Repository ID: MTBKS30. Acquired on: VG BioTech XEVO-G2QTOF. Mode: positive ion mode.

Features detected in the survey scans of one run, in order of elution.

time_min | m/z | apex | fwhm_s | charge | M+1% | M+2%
1.02 | 173.101 | 3.4e2 | 2 | - | - | -
1.02 | 174.079 | 3.4e2 | 1 | - | - | -
1.02 | 463.063 | 5.7e2 | 3 | - | - | -
1.02 | 233.054 | 3.5e2 | 1 | - | - | -
1.02 | 277.941 | 7.4e2 | 1 | - | - | -
1.03 | 405.015 | 5.4e2 | 1 | - | - | -
1.03 | 229.976 | 4.1e2 | 1 | - | - | -
1.03 | 233.066 | 3.9e2 | 1 | - | - | -
1.03 | 231.964 | 3.8e2 | 1 | - | - | -
1.03 | 277.936 | 6.7e2 | 1 | - | - | -
1.03 | 306.001 | 3.9e2 | 1 | - | - | -
1.04 | 310.087 | 6.0e2 | 1 | - | - | -
1.04 | 177.046 | 3.9e2 | 1 | - | - | -
1.04 | 286.921 | 4.8e2 | 1 | - | - | -
1.04 | 261.034 | 3.5e2 | 1 | - | - | -
1.04 | 405.005 | 5.3e2 | 3 | - | - | -
1.04 | 144.100 | 4.2e2 | 4 | - | - | -
1.05 | 132.137 | 5.3e2 | 2 | - | - | -
1.05 | 531.075 | 3.9e2 | 1 | - | - | -
1.05 | 293.013 | 4.1e2 | 1 | - | - | -
1.05 | 261.040 | 4.9e2 | 2 | - | - | -
1.05 | 128.952 | 4.2e2 | 2 | - | - | -
1.08 | 291.021 | 7.5e2 | 7 | - | - | -
1.09 | 177.957 | 6.1e2 | 5 | - | - | -
1.09 | 275.980 | 5.5e2 | 1 | - | - | -
1.09 | 310.092 | 5.1e2 | 3 | - | - | -
1.09 | 127.041 | 4.9e2 | 1 | - | - | -
1.09 | 286.921 | 8.2e2 | 1 | - | - | -
1.09 | 293.011 | 4.4e2 | 1 | - | - | -
1.10 | 278.977 | 6.9e2 | 3 | - | - | -
1.10 | 275.976 | 5.2e2 | 1 | - | - | -
1.10 | 159.946 | 4.6e2 | 6 | - | - | -
1.10 | 189.040 | 6.0e2 | 4 | - | - | -
1.10 | 275.983 | 5.8e2 | 1 | - | - | -
1.11 | 157.009 | 6.3e2 | 1 | - | - | -
1.11 | 190.111 | 4.2e2 | 1 | - | - | -
1.11 | 380.984 | 3.8e2 | 1 | - | - | -
1.11 | 333.962 | 3.4e2 | 1 | - | - | -
1.11 | 231.969 | 9.7e2 | 4 | - | - | -
1.11 | 286.924 | 6.1e2 | 1 | - | - | -
1.11 | 380.976 | 4.0e2 | 1 | - | - | -
1.11 | 230.992 | 9.5e2 | 2 | - | - | -
1.11 | 310.099 | 3.8e2 | 1 | - | - | -
1.12 | 381.074 | 6.1e2 | 1 | - | - | -
1.12 | 277.030 | 5.5e2 | 2 | - | - | -
1.12 | 275.972 | 3.9e2 | 1 | - | - | -
1.12 | 278.972 | 5.8e2 | 2 | - | - | -
1.12 | 259.962 | 3.7e2 | 2 | - | - | -
1.13 | 229.975 | 5.9e2 | 2 | - | - | -
1.13 | 89.024 | 8.3e2 | 5 | - | - | -
1.13 | 231.963 | 5.1e2 | 1 | - | - | -
1.13 | 286.915 | 4.8e2 | 1 | - | - | -
1.13 | 381.079 | 5.2e2 | 6 | 1 | 24 | -
1.13 | 113.964 | 5.1e2 | 6 | - | - | -
1.13 | 310.087 | 4.2e2 | 1 | - | - | -
1.14 | 380.972 | 8.6e2 | 4 | - | - | -
1.14 | 229.978 | 3.9e2 | 1 | - | - | -
1.14 | 150.058 | 5.1e2 | 1 | - | - | -
1.14 | 277.035 | 4.0e2 | 1 | - | - | -
1.15 | 150.060 | 4.8e2 | 4 | - | - | -
1.15 | 130.022 | 3.9e2 | 1 | - | - | -
1.15 | 438.986 | 6.2e2 | 1 | - | - | -
1.15 | 263.960 | 5.8e2 | 1 | - | - | -
1.15 | 130.968 | 4.8e2 | 1 | - | - | -
1.16 | 344.924 | 3.6e2 | 1 | - | - | -
1.16 | 131.034 | 3.9e2 | 1 | - | - | -
1.16 | 177.959 | 3.6e2 | 1 | - | - | -
1.16 | 205.957 | 3.9e2 | 1 | - | - | -
1.17 | 95.013 | 7.1e2 | 4 | - | - | -
1.17 | 158.962 | 3.9e2 | 1 | - | - | -
1.17 | 202.951 | 5.9e2 | 2 | - | - | -
1.17 | 162.023 | 3.5e2 | 1 | - | - | -
1.18 | 287.980 | 4.0e2 | 1 | - | - | -
1.18 | 193.036 | 4.2e2 | 1 | - | - | -
1.18 | 130.967 | 4.2e2 | 2 | - | - | -
1.18 | 381.083 | 3.6e2 | 1 | - | - | -
1.19 | 409.015 | 4.7e2 | 2 | 1 | 28 | -
1.19 | 158.959 | 3.7e2 | 1 | - | - | -
1.19 | 379.972 | 3.7e2 | 1 | - | - | -
1.19 | 189.039 | 3.5e2 | 2 | - | - | -
1.19 | 215.016 | 5.0e2 | 1 | - | - | -
1.19 | 127.040 | 3.5e2 | 1 | - | - | -
1.20 | 141.959 | 7.4e2 | 7 | - | - | -
1.20 | 158.962 | 4.3e2 | 4 | - | - | -
1.20 | 291.951 | 6.1e2 | 1 | - | - | -
1.20 | 193.031 | 3.5e2 | 0 | - | - | -
1.20 | 309.100 | 4.6e2 | 1 | - | - | -
1.20 | 177.037 | 4.8e2 | 1 | - | - | -
1.20 | 287.979 | 4.2e2 | 1 | - | - | -
1.20 | 98.984 | 3.6e2 | 3 | - | - | -
1.20 | 407.028 | 7.5e2 | 4 | - | - | -
1.20 | 215.014 | 4.7e2 | 3 | - | - | -
1.21 | 72.081 | 8.6e2 | 3 | - | - | -
1.21 | 409.021 | 7.5e2 | 4 | - | - | -
1.21 | 391.992 | 4.3e2 | 1 | - | - | -
1.21 | 158.017 | 4.2e2 | 3 | - | - | -
1.21 | 68.998 | 3.5e2 | 2 | - | - | -
1.21 | 380.972 | 3.5e2 | 1 | - | - | -
1.21 | 391.985 | 5.7e2 | 2 | - | - | -
1.21 | 186.113 | 6.6e2 | 1 | - | - | -
1.21 | 174.076 | 7.3e2 | 4 | - | - | -
1.22 | 189.039 | 3.8e2 | 1 | - | - | -
1.22 | 347.979 | 3.8e2 | 3 | - | - | -
1.22 | 407.034 | 8.2e2 | 1 | 1 | 23 | -
1.22 | 391.978 | 5.2e2 | 1 | - | - | -
1.22 | 682.900 | 3.4e2 | 1 | 1 | 48 | -
1.22 | 124.040 | 6.9e2 | 3 | - | - | -
1.22 | 193.033 | 3.6e2 | 1 | - | - | -
1.23 | 291.953 | 6.1e2 | 2 | - | - | -
1.23 | 391.991 | 6.0e2 | 1 | - | - | -
1.23 | 439.980 | 6.8e2 | 4 | - | - | -
1.23 | 440.984 | 4.3e2 | 2 | - | - | -
1.23 | 68.998 | 3.8e2 | 2 | - | - | -
1.24 | 335.944 | 8.9e2 | 1 | - | - | -
1.24 | 335.978 | 7.4e2 | 2 | - | - | -
1.24 | 179.046 | 3.9e2 | 1 | - | - | -
1.25 | 256.081 | 5.8e2 | 3 | - | - | -
1.25 | 309.097 | 4.8e2 | 1 | - | - | -
1.25 | 263.016 | 4.0e2 | 2 | - | - | -
1.25 | 287.984 | 3.6e2 | 1 | - | - | -
1.25 | 435.971 | 3.4e2 | 1 | - | - | -
1.25 | 391.987 | 5.3e2 | 2 | - | - | -
1.26 | 202.957 | 4.4e2 | 2 | - | - | -
1.26 | 193.036 | 5.7e2 | 3 | - | - | -
1.26 | 291.953 | 5.0e2 | 1 | - | - | -
1.26 | 381.081 | 4.0e2 | 1 | - | - | -
1.26 | 215.017 | 6.9e2 | 3 | - | - | -
1.26 | 394.998 | 4.9e2 | 1 | - | - | -
1.26 | 134.047 | 3.4e2 | 1 | - | - | -
1.27 | 130.024 | 7.9e2 | 1 | - | - | -
1.27 | 158.018 | 3.6e2 | 1 | - | - | -
1.27 | 202.953 | 4.6e2 | 2 | - | - | -
1.27 | 277.037 | 4.1e2 | 2 | - | - | -
1.27 | 69.000 | 3.9e2 | 0 | - | - | -
1.27 | 391.996 | 3.5e2 | 1 | - | - | -
1.28 | 287.978 | 3.6e2 | 0 | - | - | -
1.28 | 140.006 | 6.9e2 | 3 | - | - | -
1.28 | 335.973 | 5.5e2 | 2 | 1 | 19 | -
1.28 | 291.950 | 4.1e2 | 0 | - | - | -
1.28 | 391.978 | 3.9e2 | 1 | - | - | -
1.29 | 202.955 | 4.1e2 | 1 | - | - | -
1.29 | 277.032 | 4.0e2 | 1 | - | - | -
1.30 | 130.967 | 4.7e2 | 1 | - | - | -
1.30 | 172.094 | 3.7e2 | 1 | - | - | -
1.30 | 264.961 | 3.5e2 | 3 | - | - | -
1.30 | 394.978 | 4.8e2 | 1 | - | - | -
1.30 | 335.979 | 7.1e2 | 3 | 1 | 21 | -
1.30 | 158.964 | 3.9e2 | 1 | - | - | -
1.31 | 310.089 | 7.6e2 | 1 | - | - | -
1.31 | 219.136 | 3.6e2 | 1 | - | - | -
1.31 | 439.983 | 5.1e2 | 3 | - | - | -
1.31 | 394.991 | 7.9e2 | 2 | - | - | -
1.31 | 407.031 | 6.0e2 | 2 | - | - | -
1.31 | 186.115 | 4.1e2 | 1 | - | - | -
1.32 | 409.025 | 4.4e2 | 1 | - | - | -
1.32 | 287.978 | 4.2e2 | 1 | - | - | -
1.32 | 440.984 | 3.8e2 | 1 | - | - | -
1.32 | 140.008 | 6.7e2 | 2 | - | - | -
1.32 | 245.948 | 3.7e2 | 1 | - | - | -
1.33 | 140.004 | 6.7e2 | 1 | - | - | -
1.33 | 335.976 | 5.6e2 | 1 | - | - | -
1.33 | 133.032 | 9.0e2 | 5 | - | - | -
1.34 | 230.996 | 8.8e2 | 1 | - | - | -
1.34 | 202.953 | 4.2e2 | 1 | - | - | -
1.34 | 335.980 | 4.7e2 | 1 | - | - | -
1.34 | 391.988 | 4.2e2 | 2 | - | - | -
1.35 | 68.995 | 3.5e2 | 1 | - | - | -
1.35 | 287.980 | 3.5e2 | 1 | - | - | -
1.36 | 148.062 | 4.6e2 | 2 | - | - | -
1.36 | 291.951 | 5.6e2 | 5 | - | - | -
1.37 | 158.961 | 5.8e2 | 4 | 1 | 8 | -
1.37 | 391.985 | 4.2e2 | 1 | - | - | -
1.37 | 130.026 | 3.9e2 | 1 | - | - | -
1.37 | 142.122 | 5.9e2 | 4 | - | - | -
1.37 | 202.955 | 4.1e2 | 2 | - | - | -
1.38 | 140.006 | 7.2e2 | 1 | - | - | -
1.38 | 407.025 | 4.7e2 | 3 | - | - | -
1.39 | 130.967 | 4.1e2 | 3 | - | - | -
1.39 | 172.013 | 3.8e2 | 1 | - | - | -
1.39 | 133.029 | 3.6e2 | 1 | - | - | -
1.39 | 335.937 | 6.9e2 | 0 | - | - | -
1.39 | 394.990 | 5.6e2 | 1 | - | - | -
1.39 | 245.945 | 3.8e2 | 1 | - | - | -
1.40 | 287.981 | 3.4e2 | 1 | - | - | -
1.40 | 68.997 | 4.6e2 | 2 | - | - | -
1.40 | 291.066 | 3.5e2 | 1 | - | - | -
1.40 | 407.033 | 5.3e2 | 2 | - | - | -
1.40 | 391.980 | 4.3e2 | 1 | - | - | -
1.40 | 158.962 | 6.2e2 | 3 | - | - | -
1.40 | 311.091 | 4.6e2 | 1 | - | - | -
1.40 | 202.954 | 3.8e2 | 1 | - | - | -
1.40 | 181.049 | 3.4e2 | 2 | - | - | -
1.41 | 245.060 | 3.5e2 | 3 | - | - | -
1.41 | 234.063 | 3.5e2 | 3 | - | - | -
1.41 | 202.950 | 3.6e2 | 1 | - | - | -
1.41 | 440.972 | 3.5e2 | 1 | - | - | -
1.42 | 439.981 | 4.4e2 | 1 | - | - | -
1.42 | 335.944 | 9.3e2 | 2 | - | - | -
1.43 | 439.975 | 4.7e2 | 1 | - | - | -
1.43 | 180.052 | 4.7e2 | 4 | - | - | -
